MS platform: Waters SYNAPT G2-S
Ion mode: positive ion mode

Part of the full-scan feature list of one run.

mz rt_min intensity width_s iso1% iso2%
175.107 11.02 1.4e3 8 - -
93.063 11.02 1.4e3 11 - -
265.193 11.02 1.4e3 6 - -
153.085 11.02 1.4e3 8 - -
488.241 11.02 1.4e3 8 - -
91.047 11.02 1.4e3 10 - -
197.126 11.02 1.4e3 8 - -
529.262 11.02 1.4e3 8 - -
129.063 11.02 1.3e3 16 - -
115.047 11.02 1.3e3 6 - -
163.106 11.02 1.2e3 11 - -
233.150 11.02 1.2e3 12 - -
109.094 11.02 1.2e3 10 - -
223.166 11.02 1.2e3 8 - -
143.079 11.02 1.1e3 11 - -
435.208 11.02 1.1e3 11 - -
161.090 11.02 1.1e3 13 - -
123.111 11.02 1.0e3 10 - -
177.158 11.02 1.0e3 8 - -
283.206 11.02 9.6e2 6 - -
149.090 11.02 9.4e2 10 - -
226.613 11.02 9.0e2 8 - -
141.063 11.02 7.8e2 6 - -
446.220 11.02 7.0e2 11 - -
205.155 11.02 6.1e2 6 - -
451.180 11.02 6.0e2 19 - -
77.031 11.02 5.9e2 12 - -
217.154 11.02 5.7e2 10 - -
219.171 11.02 5.6e2 10 - -
341.199 11.02 5.4e2 15 - -
358.175 11.02 5.4e2 15 - -
83.078 11.02 5.4e2 17 - -
396.188 11.02 5.2e2 10 - -
470.243 11.05 2.8e3 8 28 -
355.266 11.05 1.8e3 12 35 -
155.080 11.05 1.1e3 13 - -
297.219 11.05 1.1e3 10 - -
105.027 11.05 8.8e2 10 - -
431.197 11.05 7.1e2 13 - -
421.190 11.05 5.5e2 11 - -
228.611 11.05 5.0e2 8 - -
228.114 11.05 4.9e2 10 - -
507.230 11.12 6.3e2 20 - -
283.187 11.12 6.0e2 11 - -
839.323 11.18 1.0e4 9 39 17
823.348 11.18 7.5e3 9 - -
818.392 11.18 2.7e3 9 53 -
175.127 11.18 7.7e2 7 - -
72.930 11.18 5.4e2 15 - -
430.895 11.21 3.7e3 6 - -
432.892 11.21 3.0e3 6 - -
320.921 11.21 1.9e3 6 - -
434.889 11.21 1.1e3 10 - -
103.068 11.21 6.0e2 6 - -
332.332 11.24 6.2e3 8 20 -
322.181 11.24 1.2e3 6 - -
402.363 11.27 8.1e3 8 23 -
400.347 11.27 3.7e3 6 25 -
251.161 11.31 1.3e3 12 - -
149.017 11.34 1.8e3 10 - -
1069.420 11.34 5.9e2 6 - -
372.351 11.38 2.6e3 5 - -
241.175 11.38 1.0e3 6 - -
239.089 11.40 6.3e2 22 - -
211.165 11.40 6.2e2 13 - -
227.197 11.40 4.9e2 24 - -
200.196 11.44 3.2e3 6 - -
315.195 11.44 9.3e2 11 - -
327.079 11.47 2.0e4 5 18 -
326.379 11.47 6.4e3 7 29 -
299.220 11.47 7.7e2 7 - -
479.281 11.50 7.9e2 11 - -
165.986 11.50 6.6e2 14 - -
115.957 11.50 6.5e2 42 - -
126.095 11.58 7.8e2 8 - -
243.881 11.58 6.6e2 28 - -
241.881 11.58 6.0e2 29 - -
181.117 11.60 5.2e2 13 - -
285.094 11.62 1.0e3 8 - -
397.168 11.62 8.6e2 42 - -
237.182 11.62 6.9e2 9 - -
347.128 11.62 5.2e2 11 - -
823.357 11.62 4.9e2 11 - -
289.153 11.64 5.6e3 6 - -
98.977 11.64 4.3e3 6 - -
211.105 11.64 2.8e3 6 - -
155.041 11.64 2.6e3 4 - -
267.171 11.64 2.5e3 6 - -
269.208 11.64 5.1e2 18 - -
235.166 11.68 6.6e3 10 22 -
177.122 11.68 1.3e3 8 - -
137.981 11.68 5.0e2 10 - -
161.090 11.71 5.1e3 9 17 -
249.182 11.71 3.3e3 10 16 -
133.058 11.71 1.8e3 9 - -
241.214 11.71 9.5e2 14 - -
609.400 11.71 7.2e2 9 - -
284.294 11.71 6.9e2 21 - -
587.382 11.71 6.5e2 9 - -
263.196 11.71 6.0e2 17 - -
413.142 11.71 5.9e2 18 - -
117.063 11.71 5.6e2 9 - -
213.885 11.71 5.6e2 21 - -
430.396 11.74 4.5e3 8 27 -
275.109 11.74 2.7e3 9 - -
209.149 11.74 1.2e3 9 - -
565.370 11.74 9.8e2 10 - -
371.190 11.74 7.7e2 30 - -
293.210 11.74 7.0e2 18 - -
451.178 11.74 5.8e2 18 - -
339.161 11.74 5.3e2 38 - -
457.299 11.80 2.0e3 10 - -
357.173 11.80 1.4e3 61 - -
283.078 11.80 1.3e3 17 27 -
453.793 11.80 1.3e3 16 - -
499.324 11.80 1.1e3 10 - -
297.217 11.80 1.0e3 16 - -
543.353 11.80 9.6e2 8 61 -
479.286 11.80 8.7e2 22 - -
122.065 11.80 6.1e2 18 - -
451.285 11.80 6.0e2 12 - -
823.346 11.80 4.9e2 65 - -
936.611 11.82 1.4e3 10 66 -
105.063 11.82 9.6e2 12 - -
477.312 11.82 8.0e2 7 - -
980.634 11.82 5.4e2 8 - -
163.070 11.85 3.7e3 9 10 -
355.227 11.85 3.0e3 12 - -
577.221 11.85 2.9e3 7 23 -
892.579 11.85 2.7e3 9 64 -
561.246 11.85 2.0e3 7 - -
377.210 11.85 1.5e3 6 - -
400.383 11.85 1.4e3 7 - -
556.290 11.85 1.2e3 7 - -
312.363 11.85 1.0e3 7 - -
257.187 11.85 9.4e2 7 - -
521.335 11.85 6.7e2 6 - -
255.134 11.85 5.7e2 6 - -
365.140 11.88 2.8e4 11 17 -
381.114 11.88 7.7e3 11 25 11
848.549 11.88 4.9e3 7 44 16
105.027 11.88 2.7e3 11 - -
479.282 11.88 1.6e3 9 - -
495.255 11.88 9.8e2 12 - -
978.432 11.88 7.5e2 13 - -
118.058 11.88 7.5e2 11 - -
804.521 11.91 4.2e3 8 58 14
325.214 11.91 3.1e3 9 18 -
760.483 11.91 8.7e2 11 - -
869.487 11.91 5.4e2 8 - -
282.279 11.91 4.9e2 25 - -
760.493 11.94 2.4e3 12 47 -
716.462 11.94 1.6e3 9 - -
203.102 11.94 1.1e3 8 - -
962.453 11.94 9.3e2 9 35 -
309.205 11.94 4.9e2 14 - -
399.256 11.98 2.5e4 13 - -
505.195 11.98 1.3e4 9 22 11
421.239 11.98 1.1e4 9 21 -
395.212 11.98 9.2e3 9 22 -
489.220 11.98 8.5e3 9 33 -
437.214 11.98 8.1e3 7 18 -
299.161 11.98 4.6e3 9 - -
484.264 11.98 2.9e3 9 - -
225.109 11.98 1.3e3 9 - -
467.235 11.98 1.3e3 16 42 -
177.086 11.98 1.2e3 7 - -
199.068 11.98 9.2e2 13 - -
335.127 12.03 4.5e4 9 16 2
351.102 12.03 2.0e4 9 19 9
149.017 12.03 5.7e3 9 - -
313.235 12.03 2.7e3 9 - -
405.267 12.03 2.1e3 7 - -
91.047 12.03 1.3e3 12 - -
377.211 12.03 1.2e3 10 - -
269.207 12.03 1.2e3 10 - -
163.033 12.03 1.1e3 7 - -
329.210 12.03 1.1e3 14 - -
449.297 12.03 1.0e3 13 - -
271.151 12.03 1.0e3 13 - -
121.021 12.03 9.7e2 8 - -
205.081 12.03 8.5e2 9 - -
251.162 12.03 7.7e2 9 - -
427.313 12.03 7.5e2 13 - -
415.075 12.03 6.1e2 7 - -
219.170 12.09 9.2e2 6 - -
388.398 12.11 2.3e3 8 - -
389.401 12.13 1.1e3 5 - -
277.212 12.13 6.2e2 23 - -
301.141 12.17 1.9e4 8 16 -
149.017 12.17 7.3e3 8 8 -
317.115 12.17 2.3e3 7 - -
273.183 12.22 2.8e3 9 - -
255.173 12.22 5.6e2 9 - -
271.189 12.25 8.9e2 3 - -
255.230 12.25 5.9e2 14 - -
181.117 12.26 8.7e2 10 - -
252.157 12.28 1.5e3 5 12 -
191.138 12.28 1.1e3 18 - -
790.581 12.28 1.0e3 5 58 -
357.281 12.28 8.4e2 24 - -
340.395 12.28 6.4e2 6 - -
746.552 12.30 2.6e3 5 34 -
378.264 12.31 5.3e2 9 - -
702.524 12.33 4.1e3 6 38 -
723.452 12.33 8.2e2 9 - -
658.495 12.35 6.8e3 8 26 8
679.425 12.35 1.1e3 11 - -
369.356 12.35 5.5e2 33 - -
641.467 12.35 5.0e2 12 - -
575.118 12.38 8.7e3 8 33 -
614.465 12.38 7.1e3 8 30 8
597.100 12.38 5.3e3 8 23 -
613.076 12.38 4.9e3 8 29 -
592.146 12.38 4.6e3 8 27 -
635.394 12.38 9.3e2 8 - -
609.324 12.38 6.9e2 10 - -
810.587 12.38 6.8e2 9 - -
854.617 12.38 6.0e2 9 - -
618.164 12.38 5.2e2 9 - -
526.407 12.44 5.3e3 9 29 -
570.436 12.44 3.6e3 9 - -
766.559 12.44 1.6e3 10 39 -
547.337 12.44 1.2e3 11 - -
591.368 12.44 8.2e2 7 - -
482.378 12.47 1.6e3 12 43 -
722.531 12.47 1.3e3 9 47 -
487.335 12.47 1.2e3 5 - -
503.310 12.47 6.8e2 8 - -
227.197 12.49 3.7e3 10 - -
678.501 12.49 1.5e3 7 - -
443.306 12.49 9.9e2 6 - -
399.278 12.49 9.5e2 9 - -
465.353 12.49 9.2e2 13 - -
109.069 12.49 6.0e2 16 - -
427.289 12.50 5.3e2 11 - -
355.249 12.50 5.1e2 4 - -
273.166 12.52 6.5e2 6 - -
413.273 12.52 5.6e2 14 - -
634.472 12.53 1.6e3 6 43 -
291.231 12.53 5.4e2 21 - -
679.503 12.53 5.2e2 7 - -
590.444 12.55 1.8e3 7 - -
228.228 12.55 1.5e3 7 - -
573.373 12.55 5.4e2 5 - -
595.391 12.55 5.3e2 5 56 -
174.086 12.55 5.1e2 9 - -
283.224 12.56 2.7e3 9 23 -
327.252 12.56 2.3e3 4 - -
546.414 12.56 1.6e3 9 41 -
349.297 12.56 6.7e2 4 - -
269.245 12.56 6.6e2 6 - -
368.428 12.59 4.1e3 8 26 -
270.277 12.59 2.3e3 7 - -
117.063 12.59 2.2e3 7 - -
502.384 12.59 1.1e3 9 23 -
343.225 12.59 9.5e2 9 - -
441.330 12.59 8.0e2 12 - -
551.358 12.59 6.9e2 8 - -
315.175 12.59 6.6e2 8 - -
329.189 12.59 6.5e2 16 - -
375.255 12.61 8.4e2 8 - -
458.356 12.61 7.0e2 10 - -
255.208 12.61 6.7e2 9 - -
283.262 12.61 6.3e2 37 - -
463.312 12.61 6.2e2 9 - -
419.283 12.61 4.9e2 8 - -
331.226 12.66 1.6e3 9 - -
639.628 12.66 8.0e2 16 - -
550.444 12.69 7.1e2 11 - -
658.498 12.69 7.0e2 16 - -
668.642 12.69 6.8e2 27 - -
479.283 12.69 6.2e2 19 - -
708.587 12.71 1.4e3 15 37 -
235.167 12.71 6.8e2 12 - -
614.503 12.71 5.3e2 5 - -
273.220 12.72 7.0e2 18 - -
820.533 12.72 6.1e2 6 - -
691.521 12.72 6.1e2 8 - -
864.561 12.72 5.8e2 5 - -
746.562 12.72 5.0e2 18 - -
638.628 12.74 1.3e3 27 48 -
217.101 12.74 6.2e2 72 - -
309.204 12.77 7.7e3 7 17 -
686.492 12.77 5.4e2 11 - -
301.075 12.77 5.0e2 18 - -
155.123 12.83 2.6e3 118 11 -
103.948 12.83 1.1e3 29 - -
847.440 12.83 7.0e2 16 - -
105.947 12.83 5.7e2 54 - -
87.997 12.83 5.5e2 17 - -
200.141 12.83 5.2e2 63 - -
598.431 12.83 5.0e2 13 - -
90.500 12.89 7.9e2 41 - -
165.985 12.89 6.4e2 37 - -
162.097 12.89 6.3e2 13 - -
733.570 12.89 5.4e2 17 - -
297.240 12.92 4.2e3 11 26 -
100.950 12.92 2.3e3 58 - -
113.957 12.92 2.1e3 51 - -
124.958 12.92 1.2e3 33 - -
313.215 12.92 1.2e3 32 - -
126.953 12.92 6.7e2 45 - -
118.058 12.92 6.0e2 50 - -
139.982 12.95 4.6e3 76 - -
141.977 12.95 1.8e3 64 - -
228.229 12.95 1.3e3 17 - -
141.952 12.95 1.1e3 49 - -
719.552 12.95 5.6e2 29 - -
658.492 12.95 5.1e2 45 - -
649.355 12.95 5.0e2 13 - -
600.484 12.99 1.6e3 7 - -
419.289 12.99 1.1e3 17 - -
122.958 12.99 9.4e2 49 - -
143.953 12.99 8.2e2 27 - -
99.505 12.99 7.1e2 60 - -
285.094 12.99 5.1e2 104 - -
98.954 13.02 6.3e3 73 - -
556.456 13.02 2.2e3 13 - -
115.957 13.02 1.0e3 29 - -
672.549 13.02 9.0e2 11 - -
99.962 13.02 8.3e2 38 - -
453.794 13.02 6.8e2 39 - -
468.399 13.08 2.6e3 7 - -
97.962 13.08 2.1e3 77 - -
152.112 13.08 1.1e3 115 - -
96.954 13.08 1.1e3 46 - -
137.981 13.08 8.6e2 38 - -
125.101 13.08 7.3e2 26 - -
168.108 13.08 5.3e2 19 - -
142.091 13.08 5.2e2 23 - -
363.314 13.11 5.8e3 9 - -
341.268 13.11 3.9e3 8 18 -
385.297 13.11 2.5e3 6 - -
357.243 13.11 2.1e3 9 17 -
194.135 13.11 1.5e3 112 - -
167.124 13.11 1.2e3 84 - -
123.085 13.11 8.4e2 69 - -
195.119 13.11 5.7e2 61 - -
135.085 13.11 4.9e2 86 - -
126.096 13.14 2.7e3 93 - -
235.164 13.14 8.6e2 25 - -
231.133 13.14 7.8e2 23 - -
606.483 13.14 6.1e2 32 94 -
684.513 13.14 6.0e2 15 - -
78.992 13.14 5.3e2 39 - -
140.112 13.18 1.2e3 93 - -
216.120 13.18 7.0e2 115 - -
181.139 13.18 5.7e2 55 - -
126.060 13.18 5.3e2 49 - -
68.042 13.21 7.6e2 17 - -
171.144 13.21 6.8e2 25 - -
193.103 13.21 6.3e2 25 - -
196.151 13.21 6.0e2 68 - -
154.128 13.21 4.9e2 107 - -
269.098 13.24 1.3e5 9 14 1
241.066 13.24 3.6e3 9 9 -
441.305 13.24 1.9e3 90 - -
184.029 13.24 1.6e3 7 - -
884.702 13.24 1.2e3 17 - -
197.037 13.24 7.1e2 13 - -
187.093 13.24 6.3e2 84 - -
733.574 13.24 6.2e2 19 - -
225.032 13.24 5.9e2 7 - -
159.061 13.24 5.3e2 53 - -
111.085 13.33 3.8e3 131 - -
179.124 13.33 1.3e3 84 - -
167.087 13.33 5.7e2 63 - -
731.596 13.33 5.7e2 11 - -
96.049 13.33 5.2e2 33 - -
243.132 13.36 5.6e2 59 - -
311.256 13.40 6.4e3 15 19 -
664.557 13.40 6.8e2 21 58 -
593.358 13.40 5.3e2 19 - -
917.432 13.43 2.2e3 9 - -
901.457 13.43 2.2e3 7 - -
355.285 13.43 1.6e3 13 - -
327.231 13.43 1.4e3 13 - -
568.494 13.43 7.5e2 13 - -
123.060 13.43 6.7e2 27 - -
730.592 13.43 5.7e2 13 - -
137.101 13.43 5.6e2 72 - -
297.217 13.46 5.7e2 25 - -
165.108 13.52 2.2e3 109 - -
204.120 13.52 1.1e3 49 - -
114.096 13.52 9.9e2 97 - -
139.092 13.52 9.2e2 86 - -
125.076 13.52 7.5e2 109 - -
219.132 13.52 7.5e2 62 - -
164.087 13.52 6.9e2 57 - -
524.466 13.52 6.5e2 9 - -
371.258 13.52 6.2e2 13 - -
220.152 13.52 5.8e2 102 - -
154.112 13.52 5.6e2 27 - -
689.554 13.52 5.4e2 105 - -
698.615 13.52 5.2e2 34 - -
125.084 13.52 5.0e2 46 - -
245.147 13.52 5.0e2 98 - -
181.103 13.55 1.0e3 84 - -
663.476 13.55 8.8e2 75 58 -
